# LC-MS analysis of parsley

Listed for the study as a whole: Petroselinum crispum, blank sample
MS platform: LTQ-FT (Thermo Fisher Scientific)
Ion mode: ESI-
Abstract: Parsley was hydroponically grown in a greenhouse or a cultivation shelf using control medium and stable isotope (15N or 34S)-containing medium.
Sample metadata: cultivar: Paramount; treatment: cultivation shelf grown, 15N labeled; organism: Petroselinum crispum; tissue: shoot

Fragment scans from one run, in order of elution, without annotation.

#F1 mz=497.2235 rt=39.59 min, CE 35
LARGE (> 50 %)	321.2402; 437.3754; 451.2386; 461.3796; 479.3529
MEDIUM (15–50 %)	156.9980; 174.9503; 379.2039; 417.2716
SMALL (≤ 15 %)	160.9379; 360.9650; 391.3490; 433.0785; 453.3264

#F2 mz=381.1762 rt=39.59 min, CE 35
LARGE (> 50 %)	249.1298
MEDIUM (15–50 %)	177.0334
SMALL (≤ 15 %)	160.9961; 233.0371

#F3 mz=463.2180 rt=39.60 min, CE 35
LARGE (> 50 %)	160.9599; 331.2037
MEDIUM (15–50 %)	148.9442
SMALL (≤ 15 %)	143.0186; 179.0765; 191.0265; 233.1944; 253.3145; 293.2239; 301.2599; 330.1753; 417.2845; 419.3944; 445.5092

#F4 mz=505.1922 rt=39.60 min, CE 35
LARGE (> 50 %)	459.1318
MEDIUM (15–50 %)	487.3638
SMALL (≤ 15 %)	161.0054; 175.1061; 235.0609; 329.1978; 400.1873; 401.2111; 445.1466; 486.2414

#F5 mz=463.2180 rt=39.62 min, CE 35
LARGE (> 50 %)	331.1208
MEDIUM (15–50 %)	161.0151; 233.0908
SMALL (≤ 15 %)	143.0035; 148.8688; 158.8766; 179.0042; 191.0607; 215.2069; 275.2060; 293.1845; 294.1691; 403.3826; 445.2659

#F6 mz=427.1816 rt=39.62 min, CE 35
LARGE (> 50 %)	382.2995
MEDIUM (15–50 %)	381.1489
SMALL (≤ 15 %)	265.0675; 332.0945; 383.9240; 414.2719

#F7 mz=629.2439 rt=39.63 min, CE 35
LARGE (> 50 %)	273.2121; 291.2019; 443.2488
MEDIUM (15–50 %)	337.1132; 483.3069; 484.2784; 497.4429; 526.4164; 611.3985
SMALL (≤ 15 %)	193.1315; 277.1827; 457.2906; 485.3445; 566.2761

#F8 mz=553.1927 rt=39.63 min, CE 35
LARGE (> 50 %)	318.9331; 375.1320; 391.2300; 465.3430; 535.4066
MEDIUM (15–50 %)	357.2719; 401.0732; 415.0500; 463.2363; 493.5148; 507.2228; 509.4603; 517.3848; 534.3403

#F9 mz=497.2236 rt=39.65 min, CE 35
LARGE (> 50 %)	321.1885; 437.3368; 451.3434; 461.3341; 479.3169
MEDIUM (15–50 %)	156.9011; 161.0229; 175.0086; 417.2971
SMALL (≤ 15 %)	335.4007; 379.4172; 391.2924; 435.2904; 459.1934

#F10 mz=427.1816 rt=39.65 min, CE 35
LARGE (> 50 %)	382.3042
SMALL (≤ 15 %)	381.3351

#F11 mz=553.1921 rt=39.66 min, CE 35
LARGE (> 50 %)	375.0307; 391.3810; 429.3690; 523.2518; 535.4524
MEDIUM (15–50 %)	269.2778; 385.2905; 439.3022; 459.1371; 467.3354; 493.2121; 507.2198; 509.3914; 517.3185

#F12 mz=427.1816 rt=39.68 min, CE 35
LARGE (> 50 %)	382.3382
SMALL (≤ 15 %)	207.2013; 266.3300; 349.1738; 392.2794

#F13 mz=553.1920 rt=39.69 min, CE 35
LARGE (> 50 %)	391.2059; 508.8498; 517.3544; 535.2415
MEDIUM (15–50 %)	178.0413; 192.9935; 316.9731; 363.2432; 375.0226; 389.2992; 433.3848; 437.3468; 493.2626; 509.5889

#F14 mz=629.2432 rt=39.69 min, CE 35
LARGE (> 50 %)	273.1794; 291.2695; 443.1929; 484.3335
MEDIUM (15–50 %)	337.2184; 485.3915; 497.5198; 526.3515; 611.4371
SMALL (≤ 15 %)	277.1003; 355.2247; 483.4151; 527.3438; 610.6619

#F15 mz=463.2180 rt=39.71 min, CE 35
LARGE (> 50 %)	331.1441
MEDIUM (15–50 %)	148.9228; 161.0990; 233.0970; 293.1843; 332.1964
SMALL (≤ 15 %)	142.9904; 150.0058; 158.9265; 162.0783; 179.0674; 191.1150; 275.1157; 445.3699

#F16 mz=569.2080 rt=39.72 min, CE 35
LARGE (> 50 %)	525.3653
MEDIUM (15–50 %)	393.3221; 551.3063
SMALL (≤ 15 %)	375.3528; 407.3328; 419.2712; 507.3851; 509.3312

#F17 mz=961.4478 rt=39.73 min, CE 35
LARGE (> 50 %)	917.4241
SMALL (≤ 15 %)	520.4232; 525.6130; 603.5640; 790.8234; 827.0912; 839.5068; 841.3411; 864.9816; 916.3044; 929.6287; 943.0866; 943.7111; 947.0508

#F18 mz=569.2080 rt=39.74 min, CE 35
LARGE (> 50 %)	393.4249; 394.4268; 526.3026; 551.3876; 552.4599
MEDIUM (15–50 %)	375.4131; 376.4167; 408.1130; 419.1990; 437.3189
SMALL (≤ 15 %)	438.1577; 510.4184; 525.4151; 534.1711

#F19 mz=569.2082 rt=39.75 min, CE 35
LARGE (> 50 %)	525.2962
SMALL (≤ 15 %)	393.3790; 551.3274

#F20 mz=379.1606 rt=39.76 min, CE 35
LARGE (> 50 %)	217.0919
MEDIUM (15–50 %)	259.0894
SMALL (≤ 15 %)	155.0448; 199.0871; 213.0896; 231.1118; 335.1939; 361.2804

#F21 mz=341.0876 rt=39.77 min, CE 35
LARGE (> 50 %)	137.0192
SMALL (≤ 15 %)	160.8406; 179.0827

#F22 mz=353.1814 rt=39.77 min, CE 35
LARGE (> 50 %)	221.1349; 307.1687
MEDIUM (15–50 %)	190.9817; 308.7728; 309.3777; 335.2863
SMALL (≤ 15 %)	222.8370; 232.9865; 235.1541; 249.1411; 251.0075; 265.1084; 291.2244; 334.2658

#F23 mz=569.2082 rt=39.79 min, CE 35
LARGE (> 50 %)	525.3635
SMALL (≤ 15 %)	393.4061; 551.3807

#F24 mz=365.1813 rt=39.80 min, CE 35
LARGE (> 50 %)	203.1184; 347.2035
SMALL (≤ 15 %)	112.9645; 157.0477; 185.1990; 245.2348; 301.3131; 319.2260

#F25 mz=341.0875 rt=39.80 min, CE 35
LARGE (> 50 %)	136.9102
SMALL (≤ 15 %)	178.9956

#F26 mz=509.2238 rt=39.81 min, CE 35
LARGE (> 50 %)	463.2214

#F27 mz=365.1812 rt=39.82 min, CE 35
LARGE (> 50 %)	203.2059; 347.2559
SMALL (≤ 15 %)	112.9847; 157.1556; 161.0323; 245.1101; 301.2880; 319.1475; 348.3874

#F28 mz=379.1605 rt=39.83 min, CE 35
LARGE (> 50 %)	217.0712
MEDIUM (15–50 %)	259.1523
SMALL (≤ 15 %)	155.0689; 171.1686; 199.1605; 213.1994; 335.3299; 361.2739

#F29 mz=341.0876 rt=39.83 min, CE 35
LARGE (> 50 %)	137.0200
MEDIUM (15–50 %)	179.1521
SMALL (≤ 15 %)	161.0753

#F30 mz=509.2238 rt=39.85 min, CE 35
LARGE (> 50 %)	463.2037
SMALL (≤ 15 %)	491.3605

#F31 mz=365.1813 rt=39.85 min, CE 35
LARGE (> 50 %)	203.1670; 347.2234
SMALL (≤ 15 %)	157.1874; 160.9949; 245.2373; 287.1674; 301.2422; 319.2704; 348.2207

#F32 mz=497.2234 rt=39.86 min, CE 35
LARGE (> 50 %)	321.2682; 437.2258; 479.2482
MEDIUM (15–50 %)	156.9900; 175.0454; 335.2773; 461.5126; 480.3239
SMALL (≤ 15 %)	161.0564; 322.3366; 391.4564; 417.3221; 438.2194; 457.1631

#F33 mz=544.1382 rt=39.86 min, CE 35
LARGE (> 50 %)	500.2755
MEDIUM (15–50 %)	399.6558
SMALL (≤ 15 %)	206.0682; 328.3676; 354.3831; 356.2500; 368.4298; 402.4040; 424.1862; 456.2971; 458.4564; 482.2084; 499.5482; 514.3215

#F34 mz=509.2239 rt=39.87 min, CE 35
LARGE (> 50 %)	463.3641
SMALL (≤ 15 %)	333.3339; 449.3472; 462.3417; 491.5027

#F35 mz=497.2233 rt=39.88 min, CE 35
LARGE (> 50 %)	321.2167; 437.2932; 479.3632
MEDIUM (15–50 %)	156.9723; 161.0253; 175.0073; 335.2274; 379.3345; 461.4017; 480.3812
SMALL (≤ 15 %)	336.2350; 417.3234; 435.4864; 451.3309

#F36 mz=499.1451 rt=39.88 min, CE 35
LARGE (> 50 %)	162.9666; 457.2857
MEDIUM (15–50 %)	439.2758; 453.3705
SMALL (≤ 15 %)	175.0144; 205.1436; 322.2612; 336.2558; 337.1785; 367.2527; 413.2354; 438.3334; 480.2996; 481.3730

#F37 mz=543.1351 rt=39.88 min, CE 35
LARGE (> 50 %)	500.2819
SMALL (≤ 15 %)	315.0375; 319.1945; 400.2998; 412.4023; 457.1997; 458.3029; 482.3545; 484.2073; 499.2804; 514.3406; 525.5627; 526.3589; 534.6680

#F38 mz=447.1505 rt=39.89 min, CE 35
LARGE (> 50 %)	403.3542
MEDIUM (15–50 %)	283.0638; 284.1992; 285.2016; 359.2990; 385.2994; 405.1791; 429.2470
SMALL (≤ 15 %)	302.9511; 327.1859; 331.2494; 401.2796; 404.2253; 432.8218

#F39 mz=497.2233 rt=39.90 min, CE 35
LARGE (> 50 %)	321.2615; 437.3102; 479.2955
MEDIUM (15–50 %)	156.9144; 161.0826; 175.0150; 335.3135; 417.2598; 461.3852
SMALL (≤ 15 %)	322.2290; 391.3445; 418.3889; 438.2932; 480.4783

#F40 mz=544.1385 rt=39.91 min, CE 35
LARGE (> 50 %)	500.3986
MEDIUM (15–50 %)	499.5414
SMALL (≤ 15 %)	250.1073; 269.1583; 291.1920; 295.2517; 321.3665; 389.8901; 439.1657; 448.2914; 482.3939; 498.0023; 514.2960; 526.3386

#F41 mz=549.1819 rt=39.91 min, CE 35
LARGE (> 50 %)	196.9386; 387.2104
MEDIUM (15–50 %)	489.3635; 507.0653; 531.4362
SMALL (≤ 15 %)	331.2812; 345.2426; 359.1456; 369.1832; 445.3121; 505.3893; 507.6973; 513.4095; 530.6028

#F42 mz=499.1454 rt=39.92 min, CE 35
LARGE (> 50 %)	163.0187; 457.1503
MEDIUM (15–50 %)	453.3176
SMALL (≤ 15 %)	175.0622; 205.1273; 321.3530; 322.2389; 367.2090; 413.2174; 438.3783; 439.3709; 462.8752; 480.3539; 481.3656

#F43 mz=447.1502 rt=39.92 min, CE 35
LARGE (> 50 %)	403.3041; 429.2849
MEDIUM (15–50 %)	251.2213; 267.1752; 284.0538; 285.3453; 292.9930; 327.1196; 359.3831; 384.0388; 385.3496; 400.3733; 401.7084; 405.4978

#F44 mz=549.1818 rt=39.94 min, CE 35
LARGE (> 50 %)	387.2332
MEDIUM (15–50 %)	197.0956; 373.3544; 417.3911; 505.2291; 531.3113
SMALL (≤ 15 %)	335.0069; 419.3359; 430.1301; 431.1928; 445.2987; 489.2689; 507.1505; 534.2487

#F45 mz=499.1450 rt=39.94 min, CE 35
LARGE (> 50 %)	162.9627; 457.2289
MEDIUM (15–50 %)	453.3463
SMALL (≤ 15 %)	161.0583; 205.0654; 321.1526; 322.2113; 367.1581; 413.2918; 438.0569; 439.2463; 455.2184; 480.2303; 481.2858

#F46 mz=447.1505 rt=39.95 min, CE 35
LARGE (> 50 %)	401.1221
MEDIUM (15–50 %)	403.3707; 429.3473
SMALL (≤ 15 %)	197.2071; 283.1968; 285.0090; 297.2979; 313.3702; 327.1447; 359.1599; 360.9137; 367.3233; 385.3433; 387.2417

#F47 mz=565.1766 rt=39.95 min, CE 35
LARGE (> 50 %)	227.0808; 521.2004; 547.2936
MEDIUM (15–50 %)	389.2854; 403.2560; 505.4042; 519.1409; 546.4167
SMALL (≤ 15 %)	271.2363; 337.2879; 346.1978; 423.2467; 483.5353; 503.3119

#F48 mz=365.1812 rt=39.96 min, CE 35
LARGE (> 50 %)	203.1093; 347.2263; 348.2263
MEDIUM (15–50 %)	204.1177
SMALL (≤ 15 %)	157.1242; 160.9508; 301.3021; 302.2943; 319.3409; 320.2513

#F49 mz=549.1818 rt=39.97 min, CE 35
LARGE (> 50 %)	341.2076
MEDIUM (15–50 %)	197.1424; 387.2193; 503.1122; 531.3208
SMALL (≤ 15 %)	174.8431; 179.1459; 369.1935; 373.1691; 417.4004; 489.5056; 502.2749; 505.2540; 507.4052

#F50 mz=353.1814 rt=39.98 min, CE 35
LARGE (> 50 %)	307.2739
MEDIUM (15–50 %)	335.1623
SMALL (≤ 15 %)	191.1082; 205.1391; 221.1599; 223.1116; 265.1365; 309.1385

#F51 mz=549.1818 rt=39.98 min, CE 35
LARGE (> 50 %)	196.9857; 504.1937; 532.5479
MEDIUM (15–50 %)	276.0851; 300.2377; 374.2623; 387.2451; 387.8688; 416.4792; 448.4472; 506.5823; 507.3426; 518.2379; 528.0056

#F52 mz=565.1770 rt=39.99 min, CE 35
LARGE (> 50 %)	227.0458; 521.2691; 547.2160
MEDIUM (15–50 %)	519.2426
SMALL (≤ 15 %)	271.2994; 275.1819; 371.3571; 389.2534; 433.1750; 463.2756; 478.8668; 485.2108; 505.0425; 529.3337

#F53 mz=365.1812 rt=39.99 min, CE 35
LARGE (> 50 %)	203.0713; 347.2563; 348.2562
MEDIUM (15–50 %)	204.1790
SMALL (≤ 15 %)	112.8916; 157.1887; 158.1289; 158.9835; 161.0549; 245.1428; 301.2275; 302.2646; 319.2991; 320.3089

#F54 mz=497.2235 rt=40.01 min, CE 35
LARGE (> 50 %)	174.9945; 321.2614; 437.3745; 451.3643; 479.2476
MEDIUM (15–50 %)	156.9178; 181.1290; 335.0254; 379.2224; 391.2127; 461.2676
SMALL (≤ 15 %)	274.9445; 303.1765; 328.2655

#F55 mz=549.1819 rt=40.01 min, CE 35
LARGE (> 50 %)	388.1815; 506.2178; 531.9788
MEDIUM (15–50 %)	285.2203; 289.2142; 387.3098; 442.9294; 480.3334; 489.2256; 504.2701
SMALL (≤ 15 %)	374.0864; 418.4989; 424.3048; 430.2980

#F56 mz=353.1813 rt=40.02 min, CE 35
LARGE (> 50 %)	307.2121
SMALL (≤ 15 %)	128.9357; 191.1700; 205.0539; 220.9948; 309.0988; 335.1761

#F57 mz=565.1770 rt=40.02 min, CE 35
LARGE (> 50 %)	227.1061
MEDIUM (15–50 %)	546.7463; 547.3979
SMALL (≤ 15 %)	185.1772; 267.1735; 337.1519; 389.1778; 479.2025; 485.0112; 503.4311; 505.2725; 519.1738; 521.4235; 529.3345

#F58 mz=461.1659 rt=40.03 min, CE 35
LARGE (> 50 %)	415.1951
SMALL (≤ 15 %)	148.9399; 190.9965; 293.0666; 329.2015; 341.2221; 367.2599; 443.0081

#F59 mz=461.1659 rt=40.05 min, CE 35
LARGE (> 50 %)	415.2152
SMALL (≤ 15 %)	167.1061; 191.1071; 233.1078; 293.0775; 299.1426; 329.2303; 341.1736; 367.2772; 443.2610

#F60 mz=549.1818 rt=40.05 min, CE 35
LARGE (> 50 %)	373.1153; 375.0373; 486.3777; 531.6677
MEDIUM (15–50 %)	272.3325; 300.2995; 314.0256; 358.0491; 377.0891; 388.3311; 446.3730; 461.2740; 504.2009; 518.2944
